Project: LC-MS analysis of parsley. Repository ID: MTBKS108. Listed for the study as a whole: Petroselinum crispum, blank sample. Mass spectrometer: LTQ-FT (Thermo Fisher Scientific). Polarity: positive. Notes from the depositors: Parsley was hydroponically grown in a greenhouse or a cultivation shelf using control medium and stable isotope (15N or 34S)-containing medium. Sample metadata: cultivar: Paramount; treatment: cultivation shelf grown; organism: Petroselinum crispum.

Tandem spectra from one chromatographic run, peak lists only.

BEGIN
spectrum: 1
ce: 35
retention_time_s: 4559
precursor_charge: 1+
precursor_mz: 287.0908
mz | I
202.945 | 1.00
END

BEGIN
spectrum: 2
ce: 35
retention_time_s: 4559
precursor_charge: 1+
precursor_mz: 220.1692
mz | I
104.999 | 0.27
105.982 | 0.14
121.994 | 1.00
122.990 | 0.55
END

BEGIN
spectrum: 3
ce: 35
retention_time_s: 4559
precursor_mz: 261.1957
mz | I
121.035 | 0.09
156.932 | 0.08
177.056 | 0.09
183.017 | 0.13
187.238 | 0.19
189.010 | 0.12
202.105 | 0.25
205.012 | 0.18
215.064 | 0.30
216.987 | 0.40
219.133 | 0.41
219.904 | 0.16
225.116 | 0.19
231.158 | 0.15
232.276 | 0.14
233.070 | 0.17
242.975 | 1.00
246.160 | 0.13
END

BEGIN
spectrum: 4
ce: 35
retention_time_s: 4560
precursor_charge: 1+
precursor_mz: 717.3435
mz | I
293.116 | 0.32
320.947 | 0.20
455.172 | 0.75
463.216 | 0.88
464.144 | 1.00
501.187 | 0.13
554.973 | 0.27
555.668 | 0.26
561.810 | 0.14
574.565 | 0.18
603.448 | 0.18
605.558 | 0.13
670.554 | 0.27
681.304 | 0.13
685.317 | 0.26
698.805 | 0.37
699.484 | 0.74
702.641 | 0.13
END

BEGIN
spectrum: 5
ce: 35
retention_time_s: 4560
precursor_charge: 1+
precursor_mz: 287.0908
mz | I
203.001 | 1.00
203.990 | 0.16
END

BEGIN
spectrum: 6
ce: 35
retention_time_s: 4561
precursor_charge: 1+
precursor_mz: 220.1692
mz | I
104.981 | 0.25
106.028 | 0.10
121.989 | 1.00
122.998 | 0.41
END

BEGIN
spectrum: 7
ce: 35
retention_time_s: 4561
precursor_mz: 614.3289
mz | I
237.217 | 0.22
299.104 | 0.22
313.241 | 0.20
346.207 | 0.24
380.264 | 0.21
385.469 | 0.21
422.272 | 0.19
427.973 | 0.17
536.530 | 0.27
567.556 | 0.33
568.256 | 0.25
570.432 | 0.19
581.275 | 0.17
585.230 | 0.34
591.196 | 0.39
595.589 | 1.00
596.396 | 0.78
597.164 | 0.22
END

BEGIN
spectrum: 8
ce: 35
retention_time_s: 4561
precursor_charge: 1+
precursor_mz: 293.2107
mz | I
149.165 | 0.06
159.160 | 0.05
163.156 | 0.07
165.039 | 0.07
177.199 | 0.09
182.980 | 0.06
223.096 | 0.09
247.220 | 0.04
257.309 | 0.13
275.244 | 1.00
END

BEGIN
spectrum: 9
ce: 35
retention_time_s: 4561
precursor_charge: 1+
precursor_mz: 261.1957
mz | I
106.911 | 0.14
121.026 | 0.10
133.017 | 0.08
149.044 | 0.15
173.127 | 0.21
187.210 | 0.18
188.852 | 0.12
191.162 | 0.08
203.090 | 0.15
205.001 | 0.09
217.053 | 0.23
219.050 | 0.08
220.144 | 0.10
225.173 | 0.15
233.183 | 0.15
240.085 | 0.14
243.237 | 1.00
246.110 | 0.12
END

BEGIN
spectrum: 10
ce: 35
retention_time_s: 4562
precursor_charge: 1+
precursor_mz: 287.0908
mz | I
202.223 | 0.09
203.043 | 1.00
204.021 | 0.43
END

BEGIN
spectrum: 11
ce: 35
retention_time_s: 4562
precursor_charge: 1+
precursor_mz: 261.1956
mz | I
105.023 | 0.09
119.058 | 0.10
121.139 | 0.20
123.143 | 0.09
130.985 | 0.13
149.108 | 0.12
159.010 | 0.14
173.168 | 0.11
185.171 | 0.10
187.177 | 0.10
197.111 | 0.10
205.037 | 0.12
215.239 | 0.12
216.916 | 0.26
220.142 | 0.15
225.013 | 0.09
233.138 | 0.11
243.192 | 1.00
END

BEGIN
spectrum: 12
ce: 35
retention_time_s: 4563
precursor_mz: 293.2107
mz | I
149.050 | 0.05
151.064 | 0.04
159.095 | 0.05
163.080 | 0.06
165.121 | 0.06
177.095 | 0.10
183.067 | 0.07
223.185 | 0.08
247.255 | 0.05
257.196 | 0.13
275.249 | 1.00
END

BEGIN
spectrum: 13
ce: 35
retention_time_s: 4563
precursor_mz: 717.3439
mz | I
367.275 | 0.12
405.187 | 0.13
425.387 | 0.14
455.267 | 0.36
463.162 | 0.98
464.109 | 0.35
547.350 | 0.14
555.666 | 0.40
566.857 | 0.11
575.513 | 0.11
593.506 | 0.13
603.206 | 0.14
655.511 | 0.14
681.410 | 0.11
685.548 | 0.12
698.490 | 1.00
699.447 | 0.69
701.421 | 0.30
END

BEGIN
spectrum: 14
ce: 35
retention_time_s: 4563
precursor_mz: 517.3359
mz | I
185.201 | 0.13
275.217 | 0.13
323.172 | 0.40
329.286 | 0.09
345.377 | 0.09
355.187 | 0.11
359.210 | 0.12
359.836 | 0.28
373.395 | 0.28
374.368 | 0.23
407.762 | 0.19
459.173 | 0.13
471.177 | 0.23
476.290 | 0.08
481.055 | 0.11
485.216 | 0.27
499.450 | 1.00
508.088 | 0.22
END

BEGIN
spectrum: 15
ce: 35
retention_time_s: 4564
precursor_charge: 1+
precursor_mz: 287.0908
mz | I
202.129 | 0.07
203.030 | 1.00
204.008 | 0.41
END

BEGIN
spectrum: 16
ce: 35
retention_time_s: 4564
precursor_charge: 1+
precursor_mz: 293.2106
mz | I
149.110 | 0.05
151.075 | 0.05
159.158 | 0.06
163.089 | 0.09
165.133 | 0.08
177.097 | 0.11
182.981 | 0.06
223.097 | 0.11
257.261 | 0.15
275.206 | 1.00
END

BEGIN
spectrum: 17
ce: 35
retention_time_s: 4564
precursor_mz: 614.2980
mz | I
287.349 | 0.23
311.342 | 0.19
355.716 | 0.20
381.362 | 0.19
456.759 | 0.16
465.029 | 0.17
469.431 | 0.19
471.093 | 0.18
472.517 | 0.17
503.268 | 0.21
516.335 | 0.22
521.551 | 0.17
553.683 | 0.25
569.061 | 0.30
581.949 | 0.34
595.425 | 0.94
596.357 | 1.00
597.349 | 0.37
END

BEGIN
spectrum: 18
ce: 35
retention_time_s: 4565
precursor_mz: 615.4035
mz | I
221.146 | 0.14
249.256 | 0.04
387.388 | 0.05
411.338 | 0.09
505.349 | 0.07
509.489 | 0.09
523.455 | 1.00
541.474 | 0.06
555.433 | 0.05
557.625 | 0.06
579.601 | 0.12
596.817 | 0.06
597.465 | 0.66
END

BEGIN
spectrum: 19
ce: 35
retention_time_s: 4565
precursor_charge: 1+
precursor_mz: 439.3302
mz | I
220.155 | 1.00
421.242 | 0.06
END

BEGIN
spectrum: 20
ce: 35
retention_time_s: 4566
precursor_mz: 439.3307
mz | I
220.122 | 1.00
421.420 | 0.07
END

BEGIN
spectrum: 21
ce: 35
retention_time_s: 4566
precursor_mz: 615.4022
mz | I
221.172 | 0.17
231.147 | 0.05
287.201 | 0.05
363.414 | 0.05
389.335 | 0.09
411.469 | 0.06
417.371 | 0.04
427.428 | 0.05
457.491 | 0.07
505.490 | 0.11
509.476 | 0.06
523.391 | 1.00
541.517 | 0.04
557.513 | 0.08
579.398 | 0.13
596.213 | 0.05
597.426 | 0.88
598.454 | 0.04
END

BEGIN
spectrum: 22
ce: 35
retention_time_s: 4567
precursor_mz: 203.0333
mz | I
130.927 | 0.22
147.051 | 0.40
158.938 | 1.00
174.990 | 0.39
END

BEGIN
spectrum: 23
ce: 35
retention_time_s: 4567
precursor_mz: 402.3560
mz | I
283.294 | 1.00
END

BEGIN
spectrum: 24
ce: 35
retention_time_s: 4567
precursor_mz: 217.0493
mz | I
161.106 | 0.07
173.097 | 0.14
189.050 | 0.11
201.978 | 1.00
END

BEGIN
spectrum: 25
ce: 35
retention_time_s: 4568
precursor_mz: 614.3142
mz | I
303.320 | 0.18
349.282 | 0.17
353.383 | 0.18
358.431 | 0.16
369.211 | 0.25
378.321 | 0.18
406.224 | 0.17
440.389 | 0.23
449.382 | 0.16
471.283 | 0.26
578.259 | 0.44
581.386 | 0.20
585.483 | 0.21
592.210 | 0.25
595.468 | 1.00
596.572 | 0.41
597.829 | 0.50
604.576 | 0.22
END

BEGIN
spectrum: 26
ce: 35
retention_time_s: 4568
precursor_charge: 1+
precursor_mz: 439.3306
mz | I
220.157 | 1.00
421.321 | 0.06
END

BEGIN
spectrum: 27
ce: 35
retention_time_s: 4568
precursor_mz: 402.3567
mz | I
283.271 | 1.00
END

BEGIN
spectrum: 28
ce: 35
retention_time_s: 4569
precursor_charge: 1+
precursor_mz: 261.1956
mz | I
121.052 | 0.14
146.142 | 0.24
174.122 | 0.15
175.207 | 0.22
176.013 | 0.13
199.204 | 0.15
203.020 | 0.29
206.036 | 0.21
215.967 | 0.21
218.168 | 0.18
220.257 | 0.28
221.028 | 0.70
222.078 | 0.13
234.135 | 0.64
235.239 | 0.13
244.264 | 1.00
247.268 | 0.19
253.243 | 0.34
END

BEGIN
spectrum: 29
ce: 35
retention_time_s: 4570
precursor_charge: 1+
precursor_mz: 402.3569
mz | I
283.305 | 1.00
END

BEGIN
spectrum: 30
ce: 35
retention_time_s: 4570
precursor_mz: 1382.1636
mz | I
449.029 | 0.64
822.548 | 1.00
1196.000 | 0.17
1201.400 | 0.33
END

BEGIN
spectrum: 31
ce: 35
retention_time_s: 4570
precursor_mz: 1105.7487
mz | I
546.522 | 0.20
591.151 | 0.23
681.275 | 0.50
738.721 | 0.79
780.524 | 0.36
790.199 | 0.23
795.357 | 0.18
796.250 | 0.37
913.889 | 0.19
917.657 | 0.53
996.701 | 0.24
1059.659 | 0.29
1061.148 | 0.54
1061.860 | 0.76
1062.756 | 0.37
1078.797 | 0.10
1083.866 | 1.00
1087.663 | 0.95
END

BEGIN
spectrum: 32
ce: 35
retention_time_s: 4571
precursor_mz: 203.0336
mz | I
131.009 | 0.22
146.921 | 0.43
159.008 | 1.00
175.067 | 0.33
END

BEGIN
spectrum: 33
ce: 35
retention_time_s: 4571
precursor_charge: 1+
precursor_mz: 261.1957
mz | I
96.885 | 0.11
122.008 | 0.08
136.046 | 0.08
149.904 | 0.13
160.205 | 0.11
173.977 | 0.10
191.157 | 0.12
202.027 | 0.11
205.154 | 0.10
216.229 | 0.22
218.244 | 0.09
219.990 | 0.14
221.092 | 0.35
226.173 | 0.12
234.061 | 0.65
239.917 | 0.18
244.187 | 1.00
253.258 | 0.46
END

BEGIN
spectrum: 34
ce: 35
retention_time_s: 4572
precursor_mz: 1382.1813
mz | I
617.270 | 0.49
919.243 | 0.63
921.723 | 0.38
1297.482 | 1.00
1319.828 | 0.25
1345.854 | 0.46
1353.508 | 0.34
1364.317 | 0.92
1365.839 | 0.37
END

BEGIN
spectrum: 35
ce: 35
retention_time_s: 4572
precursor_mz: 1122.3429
mz | I
678.300 | 0.05
766.149 | 0.05
778.222 | 0.25
858.103 | 0.05
878.030 | 0.14
879.077 | 0.05
890.197 | 0.68
891.130 | 0.06
990.097 | 1.00
991.326 | 0.22
1041.561 | 0.07
END

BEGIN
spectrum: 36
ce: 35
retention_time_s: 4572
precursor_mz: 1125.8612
mz | I
661.150 | 0.25
737.691 | 0.15
859.428 | 0.94
881.538 | 0.70
887.730 | 0.63
917.243 | 0.45
930.276 | 0.36
963.663 | 1.00
967.342 | 0.62
977.906 | 0.62
1006.275 | 0.67
1033.592 | 0.53
1089.591 | 0.56
1103.189 | 0.57
1108.211 | 0.52
1109.270 | 0.65
END

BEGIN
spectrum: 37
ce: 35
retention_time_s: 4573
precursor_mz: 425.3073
mz | I
174.944 | 0.09
191.062 | 0.09
277.193 | 0.09
281.158 | 0.13
325.368 | 0.17
342.915 | 0.09
344.868 | 0.17
353.094 | 0.11
365.357 | 0.34
366.979 | 0.26
379.370 | 0.23
384.062 | 0.10
389.305 | 0.09
393.447 | 0.10
401.740 | 0.11
407.376 | 1.00
408.380 | 0.17
413.278 | 0.12
END

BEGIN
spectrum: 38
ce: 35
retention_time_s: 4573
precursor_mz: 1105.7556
mz | I
455.191 | 0.16
749.422 | 0.37
814.884 | 0.17
852.374 | 0.60
887.716 | 0.71
925.415 | 0.49
935.433 | 0.22
943.535 | 0.70
961.206 | 1.00
966.307 | 0.57
972.979 | 0.36
1043.428 | 0.88
1045.873 | 0.32
1051.352 | 0.65
1069.612 | 0.58
1087.029 | 0.36
END

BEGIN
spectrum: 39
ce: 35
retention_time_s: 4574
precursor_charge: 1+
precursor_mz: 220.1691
mz | I
104.959 | 0.24
121.996 | 1.00
END

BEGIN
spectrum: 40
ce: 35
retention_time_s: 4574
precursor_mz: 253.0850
mz | I
128.998 | 0.09
151.044 | 1.00
152.067 | 0.07
197.116 | 0.07
217.235 | 0.07
225.234 | 0.10
235.281 | 0.29
238.050 | 0.13
END

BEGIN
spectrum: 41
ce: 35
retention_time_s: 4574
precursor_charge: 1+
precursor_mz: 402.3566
mz | I
283.269 | 1.00
284.276 | 0.29
END

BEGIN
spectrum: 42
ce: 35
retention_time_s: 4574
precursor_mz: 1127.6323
mz | I
517.111 | 0.65
531.268 | 0.69
593.370 | 0.48
749.609 | 0.19
778.376 | 0.98
840.058 | 0.25
846.181 | 0.71
860.797 | 0.46
889.794 | 0.44
951.850 | 0.73
964.294 | 0.39
1053.577 | 0.65
1082.771 | 0.58
1098.768 | 1.00
1108.362 | 0.27
1109.233 | 0.58
1113.407 | 0.53
END

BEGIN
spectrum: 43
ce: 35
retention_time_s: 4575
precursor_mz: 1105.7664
mz | I
509.551 | 0.06
572.428 | 0.29
590.556 | 0.20
609.480 | 0.10
680.330 | 0.39
796.139 | 0.27
850.637 | 0.26
911.443 | 0.13
922.710 | 0.34
943.664 | 0.26
967.234 | 0.35
1004.965 | 0.19
1006.444 | 0.57
1029.271 | 1.00
1061.031 | 0.24
1086.791 | 0.17
1087.679 | 0.21
1088.496 | 0.20
END

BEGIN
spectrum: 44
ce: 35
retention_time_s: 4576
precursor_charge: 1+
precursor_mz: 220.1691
mz | I
104.994 | 0.26
122.001 | 1.00
END

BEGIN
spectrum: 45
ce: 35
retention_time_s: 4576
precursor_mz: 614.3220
mz | I
365.083 | 0.15
368.093 | 0.24
389.251 | 0.14
395.347 | 0.14
398.188 | 0.16
411.225 | 0.15
433.389 | 0.21
470.984 | 0.22
478.701 | 0.16
485.265 | 0.14
502.176 | 0.42
522.568 | 0.14
568.220 | 0.35
583.484 | 0.19
595.511 | 1.00
596.320 | 0.70
597.447 | 0.14
600.708 | 0.15
END

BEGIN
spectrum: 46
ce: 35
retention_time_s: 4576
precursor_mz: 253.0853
mz | I
128.989 | 0.09
151.035 | 1.00
151.995 | 0.06
217.153 | 0.10
224.953 | 0.17
235.192 | 0.18
238.136 | 0.15
END

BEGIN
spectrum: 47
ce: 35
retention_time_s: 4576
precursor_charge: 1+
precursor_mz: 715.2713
mz | I
326.083 | 0.24
353.250 | 0.46
375.393 | 0.18
439.377 | 0.18
543.438 | 0.19
564.899 | 0.22
583.463 | 0.36
601.268 | 0.34
610.039 | 0.25
639.263 | 0.23
641.234 | 0.29
655.660 | 0.31
681.925 | 0.48
692.330 | 0.34
693.846 | 0.51
696.579 | 0.63
697.462 | 1.00
700.267 | 0.18
END

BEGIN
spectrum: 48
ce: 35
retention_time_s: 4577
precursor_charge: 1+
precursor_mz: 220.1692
mz | I
105.067 | 0.25
122.005 | 1.00
END

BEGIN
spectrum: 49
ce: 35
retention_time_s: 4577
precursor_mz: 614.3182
mz | I
278.051 | 0.20
325.235 | 0.13
328.052 | 0.17
376.104 | 0.15
395.415 | 0.18
427.829 | 0.16
449.220 | 0.13
485.338 | 0.17
516.477 | 0.17
552.694 | 0.13
553.742 | 0.25
567.747 | 0.23
572.082 | 0.13
577.416 | 0.20
578.489 | 0.15
579.418 | 0.14
595.359 | 0.57
596.373 | 1.00
END

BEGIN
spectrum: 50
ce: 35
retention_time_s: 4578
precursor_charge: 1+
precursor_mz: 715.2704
mz | I
372.187 | 0.32
378.158 | 0.45
405.219 | 0.43
413.216 | 0.44
516.461 | 0.36
563.298 | 0.36
567.275 | 0.34
573.525 | 0.39
580.906 | 0.35
585.186 | 0.73
618.459 | 0.33
643.518 | 0.36
648.475 | 1.00
679.753 | 0.49
692.728 | 0.35
694.608 | 0.56
696.597 | 0.95
697.518 | 0.63
END

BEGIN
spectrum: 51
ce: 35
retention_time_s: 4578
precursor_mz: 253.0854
mz | I
128.981 | 0.12
151.017 | 1.00
152.039 | 0.04
167.193 | 0.07
168.957 | 0.04
196.911 | 0.06
211.918 | 0.05
225.213 | 0.13
235.146 | 0.25
238.093 | 0.10
END

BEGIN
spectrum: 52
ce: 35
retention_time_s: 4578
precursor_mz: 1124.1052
mz | I
469.310 | 0.38
669.141 | 0.61
725.832 | 0.29
727.724 | 0.44
897.397 | 0.44
925.329 | 0.27
961.618 | 0.43
990.000 | 0.55
992.120 | 1.00
1010.884 | 0.73
1039.255 | 0.29
1049.277 | 0.27
1052.031 | 0.97
1059.752 | 0.43
1060.488 | 0.45
1088.639 | 0.57
1095.335 | 0.34
1105.299 | 0.32
END

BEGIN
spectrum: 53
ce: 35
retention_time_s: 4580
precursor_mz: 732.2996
mz | I
335.292 | 0.21
357.094 | 0.37
433.298 | 0.24
451.123 | 0.23
496.111 | 0.33
502.455 | 0.22
513.493 | 0.34
515.551 | 0.20
582.608 | 0.20
616.863 | 0.49
647.415 | 0.24
677.389 | 0.33
688.539 | 0.66
695.954 | 0.41
703.877 | 0.25
712.877 | 0.73
713.808 | 1.00
714.578 | 0.45
END

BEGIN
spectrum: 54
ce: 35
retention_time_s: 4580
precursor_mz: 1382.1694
mz | I
781.444 | 0.57
871.648 | 0.37
1049.106 | 0.43
1057.152 | 1.00
1234.074 | 0.18
1289.501 | 0.46
END

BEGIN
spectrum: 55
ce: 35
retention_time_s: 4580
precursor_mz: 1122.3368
mz | I
434.098 | 0.05
724.288 | 0.04
758.154 | 0.18
766.168 | 0.04
778.744 | 0.04
789.952 | 0.06
858.493 | 0.05
869.698 | 0.05
878.148 | 0.30
878.993 | 0.07
890.162 | 0.26
891.305 | 0.04
892.475 | 0.08
990.096 | 1.00
END

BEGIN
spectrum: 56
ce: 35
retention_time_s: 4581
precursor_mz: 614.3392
mz | I
203.114 | 0.15
303.355 | 0.27
386.722 | 0.17
425.317 | 0.16
429.235 | 0.19
442.967 | 0.23
451.025 | 0.18
480.256 | 0.36
484.457 | 0.16
553.305 | 0.16
568.597 | 0.24
569.495 | 0.19
577.586 | 0.35
578.563 | 0.17
581.242 | 0.34
584.553 | 0.35
595.654 | 1.00
596.606 | 0.90
END

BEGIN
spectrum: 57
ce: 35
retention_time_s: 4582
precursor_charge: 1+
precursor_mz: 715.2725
mz | I
357.257 | 0.16
419.215 | 0.11
463.131 | 1.00
473.300 | 0.13
500.505 | 0.12
501.885 | 0.19
563.169 | 0.11
575.438 | 0.13
581.892 | 0.15
623.932 | 0.11
639.684 | 0.12
644.498 | 0.11
669.769 | 0.13
673.498 | 0.11
675.369 | 0.13
680.649 | 0.11
697.574 | 0.69
698.506 | 0.82
END

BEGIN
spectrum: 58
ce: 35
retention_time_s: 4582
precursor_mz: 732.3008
mz | I
385.188 | 0.27
434.486 | 0.72
445.329 | 0.76
520.204 | 0.58
556.852 | 0.51
617.461 | 0.48
632.409 | 0.45
639.603 | 0.37
644.895 | 0.35
668.171 | 0.62
685.530 | 0.38
695.678 | 0.59
696.333 | 0.31
700.372 | 0.34
710.786 | 0.41
714.088 | 0.43
714.699 | 1.00
720.125 | 0.46
END

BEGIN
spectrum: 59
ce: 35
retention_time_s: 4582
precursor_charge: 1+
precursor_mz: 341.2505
mz | I
135.058 | 0.04
247.280 | 0.05
323.263 | 1.00
END

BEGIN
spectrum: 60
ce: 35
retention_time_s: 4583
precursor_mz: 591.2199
mz | I
189.166 | 0.10
201.136 | 0.06
203.087 | 0.26
205.109 | 0.15
247.140 | 1.00
295.078 | 0.06
303.827 | 0.07
325.205 | 0.11
327.255 | 0.74
532.616 | 0.14
545.396 | 0.09
547.236 | 0.11
555.164 | 0.08
561.331 | 0.06
563.444 | 0.08
572.565 | 0.28
573.453 | 0.56
582.136 | 0.06
END

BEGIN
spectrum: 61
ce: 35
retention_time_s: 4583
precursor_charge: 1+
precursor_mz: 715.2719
mz | I
310.115 | 0.17
417.017 | 0.20
463.086 | 1.00
505.469 | 0.24
549.657 | 0.16
564.342 | 0.18
582.292 | 0.22
605.219 | 0.21
631.889 | 0.28
643.704 | 0.25
645.517 | 0.26
658.699 | 0.16
667.506 | 0.15
671.422 | 0.24
692.963 | 0.22
697.522 | 0.45
698.244 | 0.41
698.912 | 0.30
END

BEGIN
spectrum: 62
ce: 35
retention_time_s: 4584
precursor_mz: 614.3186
mz | I
228.259 | 0.15
328.192 | 0.14
395.426 | 0.16
407.426 | 0.16
433.269 | 0.27
477.411 | 0.12
479.073 | 0.12
485.495 | 0.12
544.515 | 0.13
553.480 | 0.11
564.459 | 0.11
568.519 | 0.17
582.321 | 0.15
584.897 | 0.11
586.597 | 0.14
595.527 | 1.00
596.459 | 0.46
605.729 | 0.12
END

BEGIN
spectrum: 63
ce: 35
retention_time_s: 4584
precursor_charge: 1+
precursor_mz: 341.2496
mz | I
247.219 | 0.06
323.256 | 1.00
END

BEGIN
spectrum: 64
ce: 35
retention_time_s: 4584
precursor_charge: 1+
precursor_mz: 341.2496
mz | I
325.200 | 1.00
END

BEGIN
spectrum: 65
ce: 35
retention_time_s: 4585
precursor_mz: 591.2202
mz | I
189.060 | 0.07
200.960 | 0.06
203.079 | 0.17
204.943 | 0.17
247.105 | 1.00
287.127 | 0.07
295.140 | 0.15
325.255 | 0.09
327.193 | 0.46
409.052 | 0.06
448.422 | 0.06
509.910 | 0.07
528.019 | 0.07
544.527 | 0.05
555.417 | 0.08
560.649 | 0.07
572.739 | 0.30
573.439 | 0.26
END

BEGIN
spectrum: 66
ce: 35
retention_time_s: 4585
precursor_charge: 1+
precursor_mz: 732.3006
mz | I
453.393 | 0.15
457.834 | 0.21
511.393 | 0.26
519.841 | 0.19
524.384 | 0.40
551.682 | 0.20
585.182 | 0.17
588.736 | 0.19
603.603 | 0.16
611.639 | 0.20
620.419 | 0.26
687.247 | 0.33
696.113 | 0.41
708.413 | 0.22
711.078 | 0.28
713.597 | 1.00
714.473 | 0.65
715.207 | 0.79
END

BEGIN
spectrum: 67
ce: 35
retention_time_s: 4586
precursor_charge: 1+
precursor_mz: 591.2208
mz | I
175.085 | 0.12
189.132 | 0.12
201.104 | 0.08
203.194 | 0.27
205.111 | 0.12
247.132 | 1.00
287.290 | 0.09
295.280 | 0.17
325.169 | 0.08
327.150 | 0.49
337.184 | 0.08
506.157 | 0.09
530.387 | 0.09
547.412 | 0.09
555.254 | 0.07
572.030 | 0.20
572.842 | 0.42
573.525 | 0.27
END

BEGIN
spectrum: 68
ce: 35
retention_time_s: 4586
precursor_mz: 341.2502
mz | I
247.233 | 0.06
323.263 | 1.00
END

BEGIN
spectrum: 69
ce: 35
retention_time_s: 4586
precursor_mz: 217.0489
mz | I
161.083 | 0.04
172.998 | 0.14
188.953 | 0.09
201.994 | 1.00
END

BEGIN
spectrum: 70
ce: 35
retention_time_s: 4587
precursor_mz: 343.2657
mz | I
307.286 | 0.04
325.292 | 1.00
END

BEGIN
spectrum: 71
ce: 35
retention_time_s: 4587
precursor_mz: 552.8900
mz | I
281.138 | 0.09
307.673 | 0.09
328.403 | 0.20
345.148 | 0.09
365.338 | 0.09
399.192 | 0.09
405.232 | 0.15
473.400 | 0.15
479.518 | 0.09
493.708 | 0.24
503.394 | 0.18
507.286 | 0.21
509.234 | 0.10
517.165 | 0.20
521.207 | 0.11
522.852 | 0.10
534.356 | 0.53
535.374 | 1.00
END

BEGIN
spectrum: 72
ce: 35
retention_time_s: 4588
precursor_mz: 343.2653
mz | I
325.303 | 1.00
END

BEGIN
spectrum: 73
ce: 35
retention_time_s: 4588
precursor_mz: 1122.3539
mz | I
543.257 | 0.05
566.147 | 0.07
666.375 | 0.05
678.458 | 0.07
767.088 | 0.06
778.211 | 0.09
789.894 | 0.05
877.407 | 0.11
878.202 | 0.32
879.053 | 0.09
890.217 | 0.58
891.109 | 0.06
965.651 | 0.07
970.017 | 0.08
982.084 | 0.06
990.143 | 1.00
991.338 | 0.13
1104.629 | 0.05
END

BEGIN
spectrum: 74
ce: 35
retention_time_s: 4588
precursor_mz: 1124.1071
mz | I
535.089 | 0.32
547.364 | 0.67
565.491 | 0.33
734.151 | 0.24
757.879 | 0.71
794.238 | 0.31
803.635 | 0.23
816.687 | 0.25
830.470 | 0.33
835.558 | 0.65
979.088 | 0.90
991.056 | 1.00
1034.699 | 0.50
1066.113 | 0.23
1069.393 | 0.76
1087.401 | 0.33
1105.300 | 0.61
1108.399 | 0.32
END
